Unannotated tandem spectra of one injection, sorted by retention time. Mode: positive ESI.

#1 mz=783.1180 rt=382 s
mz = [783.1077, 411.0402, 207.0641, 607.5560, 719.8378, 749.3752, 596.1678, 559.0765, 617.0959, 352.9900, 187.1403, 646.4586, 341.1866, 429.0459, 412.0482, 560.8041, 775.8414, 418.1577, 272.0784, 149.0239, 766.5033, 156.1086]
intensity = [100, 48, 34, 24, 15, 15, 14, 13, 13, 13, 12, 11, 10, 10, 9, 9, 9, 9, 9, 9, 9, 8]

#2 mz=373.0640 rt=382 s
mz = [149.0268, 149.0181, 204.9840, 359.2208, 333.1744, 150.0261, 121.0294, 215.1313, 229.1096, 234.1131, 327.2443, 297.0501, 332.2165, 328.2053, 245.2048, 209.0690, 297.0367, 177.0744, 242.1306, 356.1781, 114.0876, 103.0525]
intensity = [100, 42, 25, 13, 12, 11, 10, 9, 8, 8, 7, 7, 7, 7, 6, 6, 6, 6, 6, 6, 6, 5]

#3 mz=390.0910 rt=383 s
mz = [149.0243, 207.0663, 297.0397, 150.0276, 355.0787, 355.0941, 208.0687, 121.0268, 189.0536, 369.1901]
intensity = [100, 42, 21, 6, 5, 3, 3, 2, 2, 2]

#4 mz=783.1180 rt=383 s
mz = [783.1111, 559.0544, 667.2855, 411.0382, 659.3146, 511.9908, 207.0651, 440.6874, 766.4827, 358.1146, 455.2234, 765.3913, 411.0545, 412.1871, 539.2869, 673.1111, 430.1176, 453.1037, 412.0395, 411.0222, 649.9832, 743.8708]
intensity = [100, 42, 22, 21, 18, 15, 14, 14, 13, 12, 12, 12, 11, 11, 10, 10, 10, 10, 9, 9, 9, 9]

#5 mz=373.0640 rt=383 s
mz = [149.0222, 333.1844, 359.2253, 332.2072, 297.0427, 207.0648, 149.0346, 239.0608, 192.0272, 333.1696, 222.1331, 356.1947, 355.1849, 204.9818, 291.1461, 227.1337, 313.1920, 263.1945, 290.2056, 292.1733, 208.1136, 159.0847]
intensity = [100, 47, 45, 29, 17, 17, 15, 14, 13, 12, 12, 12, 11, 11, 11, 11, 11, 11, 10, 10, 10, 10]

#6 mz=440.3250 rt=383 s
mz = [382.3108, 383.3132, 258.1868]
intensity = [100, 25, 15]

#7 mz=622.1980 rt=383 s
mz = [265.1073, 207.0658, 149.0238, 381.1222, 149.0184, 157.0531, 381.1083, 175.0590, 382.1249, 208.0790, 208.0663, 187.0996, 175.0683, 363.1021, 112.1151, 383.8055, 266.1091, 622.1907, 288.0947, 205.1172, 604.3339, 226.9750]
intensity = [100, 93, 36, 27, 18, 12, 10, 10, 9, 7, 6, 6, 5, 5, 5, 5, 4, 4, 4, 4, 3, 3]

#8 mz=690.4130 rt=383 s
mz = [673.3982, 99.0480, 673.4152, 89.0619, 674.4017, 133.0851, 690.4227, 391.2220, 205.1091, 177.1099, 459.1331, 435.2751, 527.2286, 480.7670, 363.1070, 282.2157, 569.1451, 674.3320, 99.0415, 187.1358, 425.2781, 143.1112]
intensity = [100, 66, 52, 49, 39, 33, 31, 31, 21, 21, 19, 17, 16, 16, 15, 14, 14, 13, 12, 12, 11, 11]

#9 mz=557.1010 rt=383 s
mz = [207.0650, 116.0799, 516.2640, 265.1147, 321.1642, 149.1051, 294.1412, 326.2805, 406.2495, 451.3003, 539.2798, 481.2135, 476.1930, 127.0709, 349.2121, 193.0507, 228.1424, 219.0436, 412.6710, 440.2365, 103.0825, 369.1846]
intensity = [100, 50, 50, 46, 42, 40, 39, 39, 39, 37, 36, 34, 33, 32, 31, 30, 30, 27, 27, 27, 26, 26]

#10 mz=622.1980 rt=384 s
mz = [207.0672, 265.1069, 381.1208, 175.0600, 157.0474, 266.1098, 149.0227, 208.0679, 474.7999, 382.1328, 605.2708, 613.2944, 175.0735, 242.1368, 317.1833, 366.3138, 209.1180, 215.0859, 529.2619, 479.3110, 318.1579, 587.1643]
intensity = [100, 90, 52, 22, 20, 17, 14, 8, 6, 6, 5, 5, 5, 4, 4, 4, 4, 4, 4, 4, 4, 4]

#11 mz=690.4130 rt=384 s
mz = [99.0464, 133.0888, 673.4034, 177.1172, 391.2495, 391.2289, 479.2958, 436.2708, 177.1078, 143.1074, 524.2390, 616.2967, 674.4109, 423.2693, 446.2128, 199.1208, 435.2493, 231.1572, 319.2190, 221.1343, 647.2883, 456.1216]
intensity = [100, 76, 62, 40, 36, 33, 31, 31, 26, 23, 22, 21, 18, 18, 17, 16, 16, 16, 15, 15, 15, 14]

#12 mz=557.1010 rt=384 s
mz = [265.1044, 94.0835, 404.7400, 114.0892, 127.0716, 117.0600, 211.0582, 117.1018, 177.1193, 540.8896, 518.3147, 207.0601, 495.2879, 207.0708, 325.1741, 384.2823, 430.2068, 287.1367, 433.2343, 540.3785, 389.1599, 111.0626]
intensity = [100, 81, 79, 61, 61, 55, 54, 51, 51, 48, 44, 41, 41, 39, 39, 39, 39, 38, 37, 36, 35, 34]

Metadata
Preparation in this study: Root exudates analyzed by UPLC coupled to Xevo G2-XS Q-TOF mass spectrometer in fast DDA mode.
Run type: pooled QC
Study: CoverCrop RootExudates LCMS/MS DDA
Keywords: cover crops
